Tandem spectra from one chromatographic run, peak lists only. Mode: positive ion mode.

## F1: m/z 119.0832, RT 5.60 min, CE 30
>50% | 58.065,59.069,59.073,60.077

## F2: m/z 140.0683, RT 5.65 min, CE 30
>50% | 74.096,140.069
<15% | 56.867,60.123,73.886

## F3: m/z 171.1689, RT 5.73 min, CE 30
>50% | 171.169
15-50% | 103.039
<15% | 85.029,111.148

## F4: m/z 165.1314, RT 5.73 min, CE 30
>50% | 165.131
15-50% | 103.039
<15% | 85.029,105.110

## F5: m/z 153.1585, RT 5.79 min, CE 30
>50% | 153.158
15-50% | 66.115,68.130

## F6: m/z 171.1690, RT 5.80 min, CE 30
>50% | 171.169
15-50% | 103.039
<15% | 85.029,111.148

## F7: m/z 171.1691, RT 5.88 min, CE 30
>50% | 171.169
15-50% | 103.039
<15% | 85.029,111.148

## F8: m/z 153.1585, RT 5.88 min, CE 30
>50% | 153.159
15-50% | 66.115,68.130

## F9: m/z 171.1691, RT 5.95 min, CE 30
>50% | 171.169
15-50% | 103.039
<15% | 85.029,86.097,111.148

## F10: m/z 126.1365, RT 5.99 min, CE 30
>50% | 126.137
15-50% | 61.092,66.098,102.986

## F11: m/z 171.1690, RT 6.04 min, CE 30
>50% | 171.169
15-50% | 103.039
<15% | 85.029,111.148

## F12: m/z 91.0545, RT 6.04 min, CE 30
>50% | 91.055
15-50% | 65.039

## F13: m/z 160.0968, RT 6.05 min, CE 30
>50% | 160.097
<15% | 88.076,143.081

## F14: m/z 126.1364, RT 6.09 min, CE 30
>50% | 80.131
<15% | 62.098

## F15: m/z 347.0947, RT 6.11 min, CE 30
>50% | 347.095
<15% | 185.043

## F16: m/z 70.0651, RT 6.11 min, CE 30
>50% | 70.065
<15% | 68.050

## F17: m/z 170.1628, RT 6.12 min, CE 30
>50% | 170.163
15-50% | 103.039
<15% | 85.029,110.142

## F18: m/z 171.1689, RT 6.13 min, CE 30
>50% | 171.169
15-50% | 103.039
<15% | 85.029,111.148

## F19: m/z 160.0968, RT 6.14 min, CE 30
>50% | 160.097
<15% | 116.047

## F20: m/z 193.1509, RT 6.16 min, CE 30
>50% | 125.021
15-50% | 193.151

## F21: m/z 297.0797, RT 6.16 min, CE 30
>50% | 160.035
15-50% | 161.038
<15% | 192.102,297.082

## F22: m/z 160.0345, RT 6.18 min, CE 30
>50% | 160.035
<15% | 90.977,122.027,127.012

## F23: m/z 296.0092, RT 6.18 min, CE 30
>50% | 160.035

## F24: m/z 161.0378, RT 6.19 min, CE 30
>50% | 161.038
<15% | 90.977,92.981,141.834,144.102

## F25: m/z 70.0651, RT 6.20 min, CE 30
>50% | 70.065
<15% | 68.050

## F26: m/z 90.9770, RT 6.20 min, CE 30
>50% | 78.382,80.853

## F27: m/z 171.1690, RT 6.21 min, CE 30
>50% | 171.169
15-50% | 103.039
<15% | 85.029,111.148

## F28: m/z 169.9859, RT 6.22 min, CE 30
>50% | 169.986
<15% | 76.890,103.039,139.001

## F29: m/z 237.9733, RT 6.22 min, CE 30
>50% | 169.986

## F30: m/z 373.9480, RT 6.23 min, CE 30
>50% | 169.986
15-50% | 237.973,305.961

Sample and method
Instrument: Thermo Q Exactive HF hybrid Orbitrap
Preparation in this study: Intestinal content lysed in acetonitrile/methanol/ammonium bicarbonate, protein precipitated with methanol, MTBE liquid-liquid extraction, hydrophilic phase analysed by HILIC ( XBridge BEH Amide) on Q Exactive HF, positive mode.
Study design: Mice of the genetically resistant CBA/J strain were switched for two days to a free L-amino acid diet, a casein diet or vivarium chow, without infection. Small intestinal content metabolomics asks how dietary amino acids change the gut metabolome that supports Salmonella Typhimurium colonization.
Run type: pooled QC
This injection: material: Feces; chromatography: HILIC; XBridge BEH Amide (100 x 2.1mm,2.5um)
Title: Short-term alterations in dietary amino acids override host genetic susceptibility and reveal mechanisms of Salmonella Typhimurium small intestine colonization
